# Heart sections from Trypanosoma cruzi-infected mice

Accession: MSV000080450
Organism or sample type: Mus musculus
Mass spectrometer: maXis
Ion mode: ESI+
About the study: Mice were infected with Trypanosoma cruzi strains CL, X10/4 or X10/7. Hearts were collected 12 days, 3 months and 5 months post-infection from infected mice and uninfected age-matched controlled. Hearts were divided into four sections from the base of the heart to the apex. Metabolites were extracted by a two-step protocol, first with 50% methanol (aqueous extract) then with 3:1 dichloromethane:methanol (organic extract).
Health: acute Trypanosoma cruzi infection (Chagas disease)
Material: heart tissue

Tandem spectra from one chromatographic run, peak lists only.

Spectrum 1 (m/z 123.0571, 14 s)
80.0514/965
81.0560/96
96.0457/272
103.0570/59
123.0580/999

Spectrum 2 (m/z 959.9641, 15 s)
90.9772/64
122.9242/62
160.9090/98
169.9925/153
185.9550/64
250.9239/55
295.8433/87
330.8890/68
433.1429/55
586.6964/60
702.0948/72
796.6286/57
826.2394/96
959.9678/999

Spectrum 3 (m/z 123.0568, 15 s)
78.0329/133
80.0521/515
96.0476/92
105.0453/114
123.0587/999

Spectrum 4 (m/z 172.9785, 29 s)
84.9633/999
86.9938/212
102.9733/221
104.9554/167
105.9362/167
113.9631/185
114.9605/154
117.9373/158
118.9542/217
129.9638/167
131.0347/199
135.9517/226
138.9972/163
154.0070/172

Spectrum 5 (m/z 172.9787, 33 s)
81.0708/114
84.9609/999
86.0197/120
89.9409/98
90.9061/104
92.0241/133
93.0721/98
102.9721/124
105.9439/133
127.0078/104
128.9531/280
136.9559/234
145.0159/150
148.9803/117

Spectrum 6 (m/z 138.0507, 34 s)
82.0414/117
83.0465/192
85.0809/175
90.9466/134
92.0291/443
94.0404/351
110.0361/999
119.0369/363
120.0178/109
123.0092/205
128.0439/180
138.0501/159

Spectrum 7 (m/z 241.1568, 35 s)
84.0803/84
153.0203/77
169.1040/113
184.0762/90
192.1113/139
196.0995/126
203.9343/129
231.0409/58
241.1545/999

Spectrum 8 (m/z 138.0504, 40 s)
82.0167/199
91.9509/205
94.0400/265
95.0240/175
110.0365/999
112.0504/84
118.9510/169
119.0377/896
120.0444/271
123.0182/175
138.0496/614

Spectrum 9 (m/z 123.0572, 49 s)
78.0343/187
80.0519/968
96.0464/535
105.0455/110
123.0568/999

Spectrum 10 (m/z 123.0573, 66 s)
78.0357/62
80.0524/866
81.0521/76
96.0495/92
123.0562/999

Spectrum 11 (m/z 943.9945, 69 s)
393.8737/89
416.8607/102
423.9460/79
450.1369/105
465.8511/62
578.7068/62
612.3226/85
617.0421/85
664.8660/108
736.4407/62
738.4402/108
765.2307/85
902.0158/66
943.9992/999

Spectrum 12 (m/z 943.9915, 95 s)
379.8796/63
386.9790/58
444.8409/53
465.3332/108
468.3065/60
500.6707/110
611.6688/97
616.2577/60
617.7632/50
630.8908/97
708.6069/53
719.5235/95
730.6611/55
943.9854/999
